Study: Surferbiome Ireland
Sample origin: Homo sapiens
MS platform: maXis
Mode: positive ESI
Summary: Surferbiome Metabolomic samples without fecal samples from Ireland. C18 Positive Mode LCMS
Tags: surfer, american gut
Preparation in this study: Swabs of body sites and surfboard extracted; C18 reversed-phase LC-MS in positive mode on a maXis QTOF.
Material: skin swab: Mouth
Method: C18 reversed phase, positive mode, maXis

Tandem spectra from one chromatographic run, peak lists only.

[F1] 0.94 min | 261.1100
261.1134:100 245.0780:59 207.1016:58 207.1367:55 183.1068:39 126.0507:38 158.0698:38 125.0995:37 134.9672:37 209.1520:36 101.0601:35 123.0779:35 233.0700:35 191.0674:34 209.1261:33 225.1517:32 84.0457:31 163.0594:31

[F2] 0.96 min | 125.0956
125.0936:100 123.0779:29 106.9930:28 88.9538:27 108.0854:26 107.0885:26 97.0693:24 89.9446:20

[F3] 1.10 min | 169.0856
151.0793:100 126.0297:64 81.0658:63 127.0742:60 135.0782:54 152.0989:54 111.0800:48 109.0384:47 111.0046:47 141.0523:46 109.0799:44 97.0298:42 127.0504:42 153.0894:42 129.0546:39 128.0202:36 152.0381:30 111.9659:26

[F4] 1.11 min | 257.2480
105.0318:100 239.1211:95 163.0758:89 99.0413:62 113.1004:59 193.1173:59 111.0779:57 257.2519:52 145.0993:48 215.0161:47 144.1097:46 168.1448:46 125.0952:45 183.1040:45 179.0865:42 239.0906:41 240.0844:41 141.0903:40

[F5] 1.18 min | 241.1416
183.1015:100 167.0690:64 136.0849:58 221.9745:58 91.0527:55 224.0465:53 136.0362:52 137.0215:52 197.0541:52 107.0836:51 167.1050:51 193.0481:49 205.0904:49 169.0946:47 207.0988:47 223.1465:46 140.0791:43 224.1150:43

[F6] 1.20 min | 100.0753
100.0747:100 99.0789:34 100.1084:26 99.0433:25

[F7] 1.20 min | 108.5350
87.0036:100 99.9494:84 87.8996:69

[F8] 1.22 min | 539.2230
337.1051:100 225.1082:38 365.1402:37 338.1052:37 169.0147:21 144.0668:20 321.1504:20 315.1972:19 194.7672:18 312.0993:18 279.1378:18 286.1557:18 226.1105:17 257.8946:17 224.1271:16 209.0862:16 217.0711:16 409.0436:16

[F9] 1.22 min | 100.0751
100.0745:100 88.0189:38 81.9812:35

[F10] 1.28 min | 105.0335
105.0313:100 91.5199:40 103.5241:17 88.0114:8 99.5265:8 100.3392:8 85.7344:4

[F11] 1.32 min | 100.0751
100.0753:100 95.6076:29 97.0298:10

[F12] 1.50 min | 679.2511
365.1367:100 337.1052:48 366.1403:42 338.1067:16 511.1037:8 273.0633:6 243.0983:6 357.1560:6 339.1112:5 336.8990:5 363.2033:5 469.1522:5 485.0735:5 474.0560:5 255.0488:4 387.9276:4 516.1539:4 676.2056:4

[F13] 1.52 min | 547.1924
337.1051:100 233.0781:20 338.1073:18 339.1098:9 187.1015:7 317.0421:7 205.0985:6 186.0561:6 285.0437:6 373.0082:6 283.0269:6 484.1674:6 164.9255:6 265.0591:6 337.3952:6 366.1412:6 513.1683:5 374.2646:5

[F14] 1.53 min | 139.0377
139.0414:100 111.0067:52 121.0291:49 118.0408:47 121.0488:45 95.0467:43 121.9734:42 113.9582:41 116.9677:37 97.0640:36 111.0423:36 121.0646:34

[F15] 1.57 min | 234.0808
234.0779:100 114.0533:45 111.0800:42 169.1231:40 217.1588:39 88.0375:37 181.1058:34 215.0490:33 143.1020:32 180.0107:31 107.0507:30 178.0886:30 85.0658:29 159.1238:28 192.9791:28 109.0642:28 232.0885:27 201.0984:26

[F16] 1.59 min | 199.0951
177.9784:100 183.1025:86 199.0954:69 182.1560:65 112.0900:56 125.0595:55 163.0796:55 180.1014:48 155.0703:47 162.0914:47 167.0408:43 137.1328:42 181.0890:42 133.1101:41 141.0903:41 103.0474:38 124.0901:37 183.1419:37

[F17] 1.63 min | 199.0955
199.0921:100 181.0829:87 141.0890:70 163.0697:64 175.9902:58 183.1001:58 95.0481:53 89.9446:46 167.1101:45 98.9938:44 135.0775:43 109.1074:42 128.0741:40 153.1208:38 139.0763:37 155.0702:37 160.8965:36 119.0818:34

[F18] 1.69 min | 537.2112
337.1035:100 338.1065:33 366.1380:23 223.0927:16 365.1303:16 235.0980:12 511.5081:12 192.9738:12 247.1396:11 149.0553:11 326.9401:11 341.1042:11 498.2031:11 272.0989:11 211.2099:11 339.1060:10 225.1401:10 305.1050:10

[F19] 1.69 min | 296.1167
182.0111:100 183.0224:43 215.0317:38 174.1545:37 235.1056:37 267.0532:35 257.2558:34 181.0846:34 232.0918:33 83.0846:31 259.1232:31 136.0596:30 105.0366:29 115.0409:29 278.1822:29 279.1312:29 171.1378:27 238.1327:27

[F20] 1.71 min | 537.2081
337.1032:100 338.1052:52 225.1115:20 221.0744:15 233.0786:14 365.1336:14 226.1074:13 305.1083:13 339.1285:12 325.1166:12 492.5090:11 317.1270:11 264.9846:10 340.1135:10 366.1487:10 407.0398:10 282.1080:10 309.1773:9

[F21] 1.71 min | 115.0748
115.0776:100 99.0472:32 107.1330:30 94.9421:26 97.9917:25 97.0645:23

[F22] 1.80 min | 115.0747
115.0733:100 97.0617:55 106.9684:29 100.9914:21

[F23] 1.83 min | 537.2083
337.1061:100 338.1079:23 225.1093:17 185.0794:11 365.1337:10 366.1426:8 188.1279:6 190.1043:5 287.0911:5 295.1221:5 291.1640:5 253.1094:5 537.2101:5 411.0641:5 494.2265:5 185.1218:5 224.1270:5 385.1369:5

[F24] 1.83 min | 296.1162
136.0612:100 182.0126:93 227.0619:56 253.1252:48 279.1627:46 182.0488:45 87.0407:44 188.9959:43 149.0576:42 222.1465:42 79.0542:42 235.1359:42 276.1336:41 209.1551:40 233.9791:40 188.0979:39 170.1225:38 179.0599:38

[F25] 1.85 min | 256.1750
239.1498:100 133.0871:53 241.1451:42 219.0612:32 240.1516:30 109.0613:24 125.0596:24 99.0591:23 101.0534:23 124.9507:23 165.0864:23 237.1183:23 136.1175:22 194.0881:22 117.0881:21 99.0789:21 179.1078:21 193.0896:21

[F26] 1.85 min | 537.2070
337.1046:100 338.1071:60 225.1096:30 365.1322:16 149.0571:12 190.1125:9 352.0985:8 121.0903:8 184.1063:7 211.0972:7 259.1666:7 367.1421:7 274.0697:7 311.2534:7 298.0800:7 323.0268:6 286.0681:6 201.0083:6

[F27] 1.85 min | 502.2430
188.1279:100 142.1271:36 215.1861:16 143.1330:14 187.2211:13 295.1119:13 401.1100:13 422.6794:12 233.0769:11 292.9475:11 337.1031:11 157.9025:11 181.0497:11 224.1389:11 445.2792:11 132.0983:10 206.1360:10 307.1150:10

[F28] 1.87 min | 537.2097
337.1054:100 338.1064:19 339.1099:14 225.1107:13 327.0730:8 233.0284:8 240.0044:8 181.0899:8 335.1971:8 182.0086:8 397.1112:7 261.0774:7 161.0555:7 174.1492:7 293.0735:7 350.1134:7 223.1258:7 339.1467:7

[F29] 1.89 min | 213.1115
213.1086:100 149.0585:87 150.0647:83 195.1429:73 177.0954:64 143.0355:62 85.0304:60 135.0828:60 86.0938:59 116.0772:55 179.0413:55 209.0660:55 107.0857:53 152.0455:52 168.0959:50 109.0634:49 155.1025:48 153.0890:45

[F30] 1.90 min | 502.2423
188.1280:100 189.1326:35 115.1091:31 142.1191:21 120.8848:15 191.0703:15 183.1286:14 283.1607:14 201.0985:12 188.1511:12 251.1273:12 339.1085:12 118.0948:11 187.0906:11 245.0729:11 303.1151:11 144.1718:11 269.1035:11

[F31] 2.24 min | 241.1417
241.1415:100 223.1315:46 149.1000:40 167.1103:39 151.0771:39 163.0797:38 87.0444:37 158.1025:37 189.0880:37 155.1347:34 190.0413:34 125.0714:34 121.0991:33 183.0990:33 207.1055:33 171.1300:32 181.0840:32 193.0483:32

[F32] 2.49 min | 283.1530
283.1519:100 265.1399:34 209.1179:13 172.0593:12 99.0789:9 266.1545:8 145.1041:8 267.1578:8 183.1017:8 247.1291:8 267.1229:8 99.0408:7 219.1407:7 205.0843:6 179.1264:6 125.0581:6 170.0603:6 144.0624:6

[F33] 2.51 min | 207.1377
207.1396:100 149.0953:67 105.0691:55 197.0152:48 147.0647:40 198.1412:38 113.0957:36 137.0980:35 147.1177:35 188.1389:34 135.0801:33 98.1039:32 153.0923:31 195.0503:31 93.0765:30 97.0651:30 161.0931:30 189.1335:30

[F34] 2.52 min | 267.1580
267.1558:100 249.1485:38 112.0880:37 249.1144:36 231.1364:28 94.0764:26 176.0299:25 209.1609:23 199.0937:23 185.1543:22 176.1460:21 99.0532:21 109.0758:21 161.0979:21 186.1212:21 194.1159:21 248.1594:21 105.0304:20

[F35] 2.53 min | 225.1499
225.1519:100 207.1366:82 123.0794:60 125.0936:53 161.0966:47 149.0947:45 191.1445:43 137.0933:40 161.0732:39 161.1353:37 209.1372:33 155.0778:32 164.0638:32 121.0160:31 131.0836:31 127.0684:30 124.0835:29 95.0875:29

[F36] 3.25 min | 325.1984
325.1982:100 163.1112:48 109.0627:48 289.1845:40 183.0996:31 291.1951:31 123.0826:31 85.0640:30 155.1174:29 264.1933:29 233.1134:28 309.2161:28 289.1393:26 306.2065:26 249.1485:26 307.1960:26 121.0641:25 171.1612:23

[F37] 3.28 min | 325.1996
325.2001:100 307.1467:36 137.0591:33 230.0712:32 153.0890:32 222.0742:28 291.2045:24 127.0706:24 149.0990:24 207.1426:24 307.1877:24 309.2062:23 118.0868:22 189.0889:22 306.2087:20 288.1984:19 291.1587:19 249.1844:19

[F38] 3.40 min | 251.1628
251.1631:100 205.0871:12 193.0842:12 234.1507:11 143.1021:11 229.0763:11 233.1569:11 111.0444:11 160.9874:10 157.1018:10 125.0645:10 191.1033:10 161.0984:10 173.0518:9 90.0522:9 107.0824:9 124.0857:9 165.0941:9

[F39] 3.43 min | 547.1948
337.1060:100 233.0759:22 338.1094:21 335.1811:20 337.1622:9 337.1970:8 313.1644:7 336.1871:6 531.2589:5 181.0514:5 323.1939:5 530.2932:5 213.1703:5 339.2162:5 184.0876:4 355.1753:4 131.0863:4 154.9046:4

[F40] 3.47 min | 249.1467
249.1438:100 189.1355:23 135.1090:17 170.1192:17 86.0606:17 147.1226:16 135.0829:16 112.0564:15 175.0844:15 123.1046:15 104.0529:14 133.1010:14 176.0801:14 203.1409:14 137.0631:13 227.0861:13 232.1353:13 237.0696:13

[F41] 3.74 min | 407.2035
407.2039:100 251.1251:35 265.1452:20 373.1804:14 405.1877:13 405.2176:13 249.1137:11 372.2791:10 227.1285:10 391.2007:8 180.1431:7 316.2674:7 236.1521:7 390.2322:7 201.1155:7 225.0625:7 284.1182:7 245.1349:7

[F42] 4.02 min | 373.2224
373.2224:100 149.0589:87 125.0935:75 355.2097:55 153.0871:54 225.1100:52 357.1960:50 97.0983:43 371.2227:43 160.0982:32 169.1076:32 285.1274:32 119.0862:31 161.1386:31 192.1708:31 88.0450:30 159.1137:29 161.1033:29

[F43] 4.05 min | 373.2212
149.0614:100 183.1057:83 251.0895:71 371.2519:67 237.9087:58 371.2766:58 101.0582:56 337.1940:56 112.1174:54 255.0898:54 140.1098:52 169.0880:49 226.1851:49 99.0396:48 105.0304:48 245.1356:48 143.0878:47 307.1987:47

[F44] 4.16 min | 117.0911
117.0927:100 104.0325:10

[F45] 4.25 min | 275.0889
275.0886:100 163.1103:11 243.1060:11 99.0610:10 135.1188:10 159.1188:9 81.0711:8 179.1423:8 161.0957:8 121.1037:8 157.0792:8 109.1007:8 205.1126:7 83.0845:7 177.0598:7 188.1060:7 253.1125:7 192.0854:7

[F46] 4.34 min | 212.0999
149.0605:100 105.0336:51 150.0628:16 135.1189:7 195.1376:5 106.0351:4 93.0650:4 130.9995:4 153.0950:4 151.0680:3 193.1560:3 99.9733:3 123.0780:3 149.1365:3 165.1401:3 199.0685:3

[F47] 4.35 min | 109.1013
109.0996:100 109.1158:28 109.0239:22 109.0677:14

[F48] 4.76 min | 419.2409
419.2389:100 227.1273:33 399.2355:28 228.1326:27 400.2487:21 245.1382:20 383.2428:20 95.0836:18 417.2589:17 233.2288:16 229.1466:16 251.1463:16 382.2324:14 403.2457:13 387.2245:13 189.1160:13 220.0185:12 290.6827:12

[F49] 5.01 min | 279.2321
107.0829:100 261.2169:98 163.0732:93 187.1490:88 95.0837:79 123.1166:74 259.1409:64 226.1642:63 151.1667:61 105.0694:60 175.1606:59 239.8442:57 145.1065:56 218.1119:56 162.1040:55 113.0951:53 121.1025:53 149.1322:53

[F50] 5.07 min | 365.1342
365.1354:100 215.1424:12 349.2075:12 177.0890:11 363.2447:11 180.1388:11 175.1132:9 247.1426:9 141.0903:8 363.1883:8 248.1374:8 270.1415:8 347.2033:8 188.0271:7 323.1590:7 328.2171:7 347.2744:7 119.0838:7

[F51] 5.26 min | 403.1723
403.1758:100 207.0990:40 401.2370:32 201.0535:31 231.1176:30 184.1029:30 127.0751:29 385.2487:29 119.0863:28 159.1214:27 234.1189:27 121.1001:27 221.1552:27 272.1251:27 90.0540:27 101.0594:27 213.1295:27 374.2108:26

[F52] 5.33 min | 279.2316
233.1281:100 127.1140:82 261.2177:78 243.2106:73 259.0993:73 151.1521:72 251.1988:69 193.1228:66 260.2429:64 165.1272:64 177.0889:63 175.1079:62 233.1922:61 105.0365:60 219.1700:60 262.1769:60 135.0781:59 251.1272:58

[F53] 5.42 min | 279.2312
279.2296:100 91.0547:54 119.0450:52 178.1221:51 181.1246:49 151.1105:47 187.1133:43 83.0845:42 187.1531:42 249.1466:41 163.0723:39 187.1834:39 222.1465:39 123.1131:38 141.1284:38 145.0610:38 263.2369:38 109.0986:38

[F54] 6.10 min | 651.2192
337.1042:100 338.1065:31 649.4248:15 307.1530:13 177.1130:10 89.0597:10 365.1388:9 233.1876:9 135.0760:8 223.1324:8 447.3058:7 144.0788:7 441.2285:7 648.3995:7 184.0691:7 425.2585:7 307.2108:6 339.7144:6

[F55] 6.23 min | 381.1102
381.1112:100 347.2592:47 105.0529:34 195.1261:34 237.2318:33 123.1174:32 205.1015:32 186.9765:31 221.1464:31 316.1792:30 127.1155:29 143.0879:28 171.1769:27 167.1052:27 109.0634:26 260.2079:26 347.2295:26 225.0865:25

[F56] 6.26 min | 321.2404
321.2417:100 281.2465:13 303.2377:10 169.1180:8 270.7954:8 183.1474:7 204.0892:6 263.2372:6 110.0287:6 211.1665:6 319.2830:6 89.0589:6 157.0320:6 161.1286:6 164.1198:6 184.1252:6 177.1605:6 124.1256:6

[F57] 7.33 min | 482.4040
465.3791:100 466.3805:81 133.0868:52 482.4033:38 177.1132:22 283.1735:21 415.3501:21 389.2207:19 134.0993:18 150.9812:18 480.4023:17 105.0346:17 209.1115:16 150.0301:16 480.2803:16 227.1969:16 175.1502:15 221.1305:15

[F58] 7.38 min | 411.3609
411.3601:100 393.3584:92 255.1759:61 251.1812:61 235.1515:57 392.3408:51 91.0529:45 225.1701:45 196.1208:43 85.0952:41 185.1356:41 178.1649:40 198.1404:40 173.1514:38 289.1599:38 191.8765:37 227.1182:37 397.2968:37

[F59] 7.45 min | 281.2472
263.2411:100 109.1007:91 264.2352:88 97.1030:75 133.0979:65 211.1738:58 264.1730:54 125.1379:51 225.1853:51 124.0790:50 91.0557:49 107.0116:49 165.1655:47 175.1474:47 125.0986:46 137.1282:46 245.2297:46 161.1388:45

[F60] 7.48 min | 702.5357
702.5342:100 133.0838:49 700.9670:32 699.4744:28 184.0708:25 686.5082:23 665.4581:22 669.5073:22 685.5045:21 666.3940:18 368.7283:17 699.4349:17 117.0935:16 184.1225:16 320.1750:16 125.0908:16 337.1615:16 440.3392:16
